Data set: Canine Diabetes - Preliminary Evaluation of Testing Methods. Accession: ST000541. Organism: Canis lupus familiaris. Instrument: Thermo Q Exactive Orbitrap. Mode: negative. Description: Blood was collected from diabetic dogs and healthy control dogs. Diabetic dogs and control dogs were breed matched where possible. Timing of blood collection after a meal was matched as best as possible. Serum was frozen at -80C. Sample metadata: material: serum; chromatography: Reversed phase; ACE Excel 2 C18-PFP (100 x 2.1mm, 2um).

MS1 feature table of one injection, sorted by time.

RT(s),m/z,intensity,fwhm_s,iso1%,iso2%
96,198.9363,1.5e5,43,-,-
96,162.8390,5.8e5,8,2,-
96,160.8420,5.5e5,8,-,-
97,85.0290,1.0e5,7,-,-
97,197.0067,2.0e5,5,-,-
97,240.9964,1.1e5,5,-,-
97,89.0750,9.0e4,2,-,-
98,100.9879,1.3e5,2,-,-
98,255.8220,1.2e5,10,-,-
100,116.0352,2.2e5,5,4,-
101,89.0750,9.8e4,2,-,-
101,144.9229,6.9e4,33,-,-
101,88.8992,9.8e4,2,-,-
102,100.9878,1.3e5,4,-,-
103,199.8049,1.1e5,9,-,-
103,88.9653,2.2e5,28,-,-
103,139.0071,2.7e5,12,-,-
104,197.8079,2.1e5,10,-,-
104,195.8109,1.8e5,10,-,-
104,161.0645,8.0e4,4,-,-
104,89.0099,2.2e5,8,-,-
104,196.8848,9.6e4,21,-,-
104,196.9209,9.1e4,29,-,-
104,320.9145,9.0e4,28,-,-
106,88.8993,9.1e4,1,-,-
106,256.0937,1.9e5,4,6,-
106,126.0197,1.1e5,4,-,-
107,278.9982,4.5e5,3,-,-
107,285.0111,1.4e5,3,9,-
107,301.9829,1.0e5,4,-,-
107,384.9585,9.7e4,3,-,-
107,150.0170,8.8e4,4,-,-
107,172.0251,6.9e4,4,-,-
107,296.0634,6.8e4,2,-,-
107,196.0226,5.5e5,4,-,-
107,335.0492,5.1e5,2,12,-
107,166.0133,3.9e5,3,-,-
107,240.0124,3.3e5,4,10,3
107,206.0490,2.3e5,4,-,-
107,257.9932,1.9e5,4,7,-
107,235.0083,1.6e5,3,-,-
107,296.9786,8.4e4,3,-,-
107,164.0120,7.3e4,4,-,-
107,247.9842,2.0e5,4,-,-
107,286.9700,1.8e5,3,-,-
107,288.8767,1.4e5,4,-,-
107,168.0178,1.4e5,3,-,-
107,290.8740,1.2e5,4,-,-
107,279.0595,1.2e5,3,10,-
107,165.0053,1.1e5,3,-,-
107,318.0451,9.9e4,3,-,-
107,185.9938,1.3e5,4,-,-
107,303.0216,8.0e4,3,-,-
108,194.9274,3.9e5,17,-,-
108,186.9553,1.0e5,21,-,-
108,89.0750,8.3e4,3,-,-
108,216.9093,2.8e5,17,-,-
108,176.0563,1.0e5,3,-,-
108,331.1259,7.6e4,3,-,-
108,292.0785,6.4e5,3,11,-
109,314.8972,2.3e5,29,-,-
109,300.0505,2.2e5,3,5,-
109,238.0599,1.1e5,3,-,-
109,248.0886,9.7e4,3,-,-
109,98.9556,3.4e5,22,-,-
109,298.9167,3.2e5,33,-,-
109,204.9796,1.5e5,30,-,-
109,198.0383,1.0e5,6,-,-
109,84.0087,6.7e4,37,-,-
109,71.0132,2.2e5,5,4,-
110,197.8079,2.2e5,8,-,-
110,214.9502,9.7e4,22,-,-
110,222.9355,1.8e5,24,-,-
110,186.9295,8.2e4,17,-,-
110,114.0560,1.2e5,4,9,-
110,270.9074,1.4e5,27,-,-
110,98.9642,6.9e4,23,-,-
111,100.9878,1.7e5,9,-,-
111,198.0770,1.2e5,4,-,-
111,88.8996,8.4e4,3,-,-
112,164.9474,3.9e5,30,-,-
112,226.9179,1.8e5,31,-,-
112,100.9879,1.6e5,10,-,-
112,111.0087,1.6e5,4,-,-
112,89.0753,8.0e4,2,-,-
113,197.0397,2.6e5,4,-,-
113,288.9872,9.1e4,4,-,-
113,302.9968,1.8e5,4,16,-
113,310.9688,8.8e4,4,11,-
113,154.9188,9.1e4,31,-,-
115,92.0066,2.0e5,3,-,-
116,183.0410,7.9e4,3,-,-
117,116.0352,1.5e5,4,-,-
117,137.0356,1.3e5,3,-,-
118,232.9744,2.1e5,30,-,-
118,132.9950,1.1e5,47,-,-
118,89.0755,8.5e4,3,-,-
118,171.0080,1.7e5,3,-,-
119,137.0469,2.1e5,3,-,-
119,136.0282,1.4e5,3,-,-
119,271.0317,1.2e5,4,7,-
119,210.9724,9.4e4,8,-,-
119,173.0454,8.7e4,6,-,-
119,118.9420,3.7e5,27,-,-
119,175.0247,1.8e5,4,-,-
119,203.0186,1.2e5,4,-,-
119,200.9497,9.7e4,4,-,-
119,172.9403,4.7e5,7,-,-
119,98.9556,2.4e5,9,-,-
119,199.0287,2.2e5,4,-,-
119,137.0583,1.9e5,4,-,-
119,180.9125,1.3e5,8,-,-
119,240.9277,1.1e5,27,-,-
119,94.9802,6.7e4,7,-,-
119,186.9924,5.9e5,6,7,-
119,255.8220,1.2e5,6,-,-
120,114.9933,1.1e5,5,-,-
120,176.9628,1.0e5,7,-,-
120,169.0117,1.3e5,5,-,-
120,216.9299,1.9e5,12,4,-
120,254.9797,7.8e4,7,-,-
120,284.9176,7.3e4,10,-,-
121,115.0036,2.0e5,5,-,-
121,178.9576,1.1e5,20,-,-
122,118.0227,7.1e4,5,13,-
122,199.8050,7.0e4,3,-,-
122,100.9878,1.4e5,2,-,-
122,197.8078,1.3e5,6,-,-
122,257.8190,1.1e5,5,-,-
122,195.8109,1.2e5,4,-,-
123,129.0194,3.4e5,5,7,-
123,89.0098,2.3e5,7,-,-
124,89.0751,1.0e5,2,-,-
124,88.8990,1.0e5,2,-,-
124,102.9296,7.6e4,1,-,-
124,162.9952,9.2e4,5,-,-
124,88.9009,8.0e4,2,-,-
125,93.0076,9.5e4,9,-,-
125,291.0397,4.2e5,5,-,-
125,276.9875,3.5e5,5,-,-
125,160.9986,2.5e5,6,-,-
125,193.0096,2.0e5,6,-,-
125,239.0147,1.7e5,5,-,-
125,222.9892,1.5e5,6,-,-
125,230.0726,1.1e5,3,-,-
125,179.0196,7.4e4,3,-,-
125,224.9635,7.0e4,13,-,-
125,172.0308,2.2e5,5,21,-
125,297.0089,1.7e5,4,-,-
125,85.0289,1.3e5,4,-,-
125,265.0927,8.1e4,3,-,-
125,163.0247,4.7e5,3,-,-
125,202.9643,3.2e5,5,5,-
125,141.0028,2.7e5,12,-,-
126,215.0173,6.0e5,6,-,-
126,188.9128,2.5e5,61,-,-
126,201.0215,1.9e5,4,-,-
126,259.0071,8.4e4,3,-,-
126,283.1034,7.2e4,5,-,-
126,360.1410,3.2e5,2,-,-
126,231.0451,1.9e5,5,9,-
126,285.0727,1.2e5,2,-,-
126,375.0679,1.0e5,2,-,-
126,396.1076,8.7e4,2,-,-
126,175.0247,3.3e5,4,-,-
126,292.0703,3.2e5,2,-,-
126,354.0600,1.5e5,3,-,-
126,392.0944,1.4e5,2,14,-
126,300.9854,1.4e5,6,-,-
126,206.0489,1.3e5,5,-,-
126,294.0674,1.1e5,2,-,-
126,330.0941,9.5e4,2,-,-
126,370.0864,8.5e4,2,-,-
126,92.0066,2.3e5,33,-,-
126,214.0769,2.1e5,4,-,-
126,149.0456,1.4e5,4,-,-
126,153.0320,7.1e4,8,-,-
127,246.9547,8.1e4,4,-,-
127,88.9654,2.5e5,23,-,-
127,88.8990,7.9e4,4,-,-
127,89.0752,1.2e5,2,-,-
127,216.0764,8.0e4,4,-,-
128,330.1304,1.2e5,2,11,-
128,103.0689,1.0e5,1,-,-
128,241.0118,7.4e4,3,-,-
128,222.9691,7.1e4,4,-,-
128,272.0886,4.8e5,2,14,-
128,226.0832,1.5e5,2,-,-
128,362.0837,8.3e4,2,-,-
128,208.9170,6.7e4,7,-,-
129,183.9998,5.3e5,4,5,-
129,262.0595,2.2e5,2,-,-
129,205.0352,1.6e5,4,11,-
129,250.9841,1.1e5,12,-,-
129,219.0083,8.7e4,2,-,-
129,276.0173,2.4e5,5,-,-
129,170.8708,9.0e4,5,-,-
129,134.8654,8.7e4,12,-,-
129,132.8679,8.7e4,15,-,-
129,274.0019,8.2e4,5,17,16
